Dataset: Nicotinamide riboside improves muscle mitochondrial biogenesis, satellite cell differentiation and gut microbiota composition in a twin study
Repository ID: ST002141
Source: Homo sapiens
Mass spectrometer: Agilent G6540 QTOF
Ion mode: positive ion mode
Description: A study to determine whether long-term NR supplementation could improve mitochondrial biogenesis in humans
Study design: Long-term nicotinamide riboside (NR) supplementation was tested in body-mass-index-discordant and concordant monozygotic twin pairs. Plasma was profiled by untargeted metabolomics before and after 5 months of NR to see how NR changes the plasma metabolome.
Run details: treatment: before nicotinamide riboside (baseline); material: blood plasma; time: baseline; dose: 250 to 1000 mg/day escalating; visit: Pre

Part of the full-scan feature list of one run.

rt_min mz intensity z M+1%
11.81 169.087 8.0e2 - -
11.81 230.175 7.6e2 - -
11.81 251.183 6.0e2 - -
11.81 283.281 5.8e2 - -
11.81 349.296 3.8e2 - -
11.82 157.170 7.3e2 - -
11.82 127.085 5.1e2 - -
11.83 208.170 6.6e2 - -
11.83 336.272 5.2e2 - -
11.83 369.347 4.9e2 - -
11.83 508.544 4.9e2 - -
11.83 228.231 4.5e2 - -
11.83 716.550 4.3e2 - -
11.83 711.207 4.3e2 - -
11.83 223.990 4.3e2 - -
11.83 268.230 4.1e2 - -
11.83 616.486 3.8e2 - -
11.84 290.285 8.5e2 - -
11.84 408.330 6.4e2 - -
11.84 226.122 4.8e2 - -
11.84 149.023 4.2e2 - -
11.84 324.288 4.2e2 - -
11.85 226.179 1.7e3 - -
11.85 325.203 7.7e2 - -
11.85 484.408 7.0e2 - -
11.85 352.321 6.6e2 - -
11.85 344.227 4.7e2 - -
11.85 383.400 4.0e2 - -
11.85 200.200 3.9e2 - -
11.86 378.324 8.9e2 - -
11.86 114.065 8.7e2 - -
11.86 679.505 4.6e2 - -
11.87 133.075 6.5e2 - -
11.87 172.097 4.8e2 - -
11.87 364.142 3.8e2 - -
11.88 172.170 5.9e2 - -
11.88 708.509 4.1e2 - -
11.88 131.081 3.8e2 - -
11.89 496.338 7.8e2 - -
11.89 305.266 5.2e2 - -
11.90 257.223 1.0e3 - -
11.90 277.197 7.5e2 - -
11.90 283.176 5.5e2 - -
11.90 252.206 4.2e2 - -
11.90 340.260 4.0e2 - -
11.90 328.209 3.8e2 - -
11.91 242.221 8.2e2 - -
11.91 123.055 4.3e2 - -
11.91 356.191 4.2e2 - -
11.92 199.128 1.1e3 - -
11.92 337.325 8.5e2 - -
11.92 167.154 5.4e2 - -
11.92 152.099 4.6e2 - -
11.92 145.076 4.5e2 - -
11.92 206.101 4.2e2 - -
11.93 181.170 7.3e2 - -
11.93 440.384 5.9e2 - -
11.93 184.144 4.5e2 - -
11.93 153.103 4.3e2 - -
11.93 546.396 3.8e2 - -
11.93 645.496 3.8e2 - -
11.94 224.129 7.4e2 - -
11.94 225.195 4.8e2 - -
11.94 128.107 4.5e2 - -
11.94 542.426 4.2e2 - -
11.95 333.300 9.8e2 - -
11.96 209.164 7.1e2 - -
11.96 92.933 6.1e2 - -
11.96 224.174 4.6e2 - -
11.96 732.547 4.0e2 - -
11.96 383.401 3.9e2 - -
11.96 182.136 3.9e2 - -
11.97 279.158 6.6e2 - -
11.97 354.336 6.5e2 - -
11.97 294.254 5.6e2 - -
11.97 208.170 5.6e2 - -
11.97 528.429 4.8e2 - -
11.97 379.321 4.3e2 - -
11.97 238.190 4.1e2 - -
11.99 167.118 4.7e2 - -
11.99 410.366 3.8e2 - -
11.99 272.255 3.8e2 - -
12.00 211.143 6.3e2 - -
12.00 169.132 5.0e2 - -
12.00 369.347 4.5e2 - -
12.00 283.285 3.8e2 - -
12.01 454.377 1.1e3 - -
12.01 429.338 6.8e2 - -
12.01 462.320 5.5e2 - -
12.02 256.175 7.2e2 - -
12.02 185.165 5.7e2 - -
12.02 115.090 3.9e2 - -
12.02 110.060 3.8e2 - -
12.03 234.098 6.9e2 - -
12.03 422.350 6.8e2 - -
12.03 178.124 6.4e2 - -
12.03 344.229 5.3e2 - -
12.03 210.160 4.5e2 - -
12.03 255.204 3.9e2 - -
12.04 74.096 4.8e2 - -
12.04 197.128 4.2e2 - -
12.04 133.081 4.0e2 - -
12.04 240.195 3.9e2 - -
12.04 267.231 3.9e2 - -
12.05 114.091 1.0e3 - -
12.05 557.441 8.5e2 - -
12.05 150.076 6.6e2 - -
12.05 251.185 5.3e2 - -
12.05 396.356 4.7e2 - -
12.06 141.102 6.6e2 - -
12.06 364.308 6.5e2 - -
12.06 89.060 5.3e2 - -
12.06 366.320 4.4e2 - -
12.08 440.383 5.9e2 - -
12.08 349.294 5.3e2 - -
12.09 200.200 4.0e2 - -
12.10 199.130 1.3e3 - -
12.10 702.535 7.5e2 - -
12.10 563.468 4.5e2 - -
12.10 453.346 4.0e2 - -
12.11 372.346 6.7e2 - -
12.11 131.080 4.2e2 - -
12.11 181.172 4.1e2 - -
12.11 406.201 4.0e2 - -
12.12 378.328 1.0e3 - -
12.12 300.202 7.1e2 - -
12.12 251.155 6.1e2 - -
12.12 528.435 5.6e2 - -
12.12 352.319 5.4e2 - -
12.12 227.210 5.1e2 - -
12.12 421.355 4.7e2 - -
12.12 199.179 4.4e2 - -
12.12 143.154 4.1e2 - -
12.12 708.507 3.8e2 - -
12.13 195.185 8.7e2 - -
12.13 312.159 5.7e2 - -
12.14 114.064 1.0e3 - -
12.14 163.130 5.9e2 - -
12.14 185.165 4.6e2 - -
12.14 254.214 4.4e2 - -
12.14 100.112 4.2e2 - -
12.14 336.270 3.8e2 - -
12.15 347.315 6.5e2 - -
12.15 238.189 5.6e2 - -
12.15 211.169 5.2e2 - -
12.15 369.346 4.8e2 - -
12.16 309.298 1.0e3 - -
12.16 410.347 5.4e2 - -
12.16 306.277 5.3e2 - -
12.17 256.264 8.3e2 - -
12.17 351.332 8.3e2 - -
12.17 176.143 8.2e2 - -
12.17 277.199 8.1e2 - -
12.17 283.282 5.0e2 - -
12.17 582.474 3.9e2 - -
12.18 283.173 8.3e2 - -
12.18 125.070 4.8e2 - -
12.18 308.185 4.3e2 - -
12.18 288.254 4.3e2 - -
12.18 356.316 3.9e2 - -
12.19 322.285 1.0e3 - -
12.19 325.200 7.9e2 - -
12.20 319.284 6.2e2 - -
12.20 182.984 5.3e2 - -
12.20 152.101 4.5e2 - -
12.21 142.122 6.8e2 - -
12.21 484.385 5.9e2 - -
12.21 364.307 5.7e2 - -
12.21 200.198 4.8e2 - -
12.21 127.086 4.0e2 - -
12.22 498.400 5.2e2 - -
12.22 254.211 4.6e2 - -
12.22 184.143 4.5e2 - -
12.22 182.134 4.4e2 - -
12.22 225.126 3.9e2 - -
12.23 214.180 6.0e2 - -
12.23 142.097 4.6e2 - -
12.24 214.182 6.9e2 - -
12.24 356.078 5.8e2 - -
12.24 153.100 4.7e2 - -
12.25 251.184 7.8e2 - -
12.25 244.265 5.4e2 - -
12.25 149.023 4.3e2 - -
12.25 392.288 4.3e2 - -
12.25 256.227 4.2e2 - -
12.25 186.124 4.0e2 - -
12.25 170.128 4.0e2 - -
12.26 195.148 1.2e3 - -
12.26 230.174 7.1e2 - -
12.26 538.536 6.0e2 - -
12.26 453.347 5.0e2 - -
12.26 166.123 4.7e2 - -
12.26 279.277 3.9e2 - -
12.26 147.054 3.7e2 - -
12.27 122.080 9.7e2 - -
12.27 336.273 4.9e2 - -
12.27 156.109 4.8e2 - -
12.27 140.125 4.5e2 - -
12.28 394.162 6.3e2 - -
12.28 369.348 4.6e2 - -
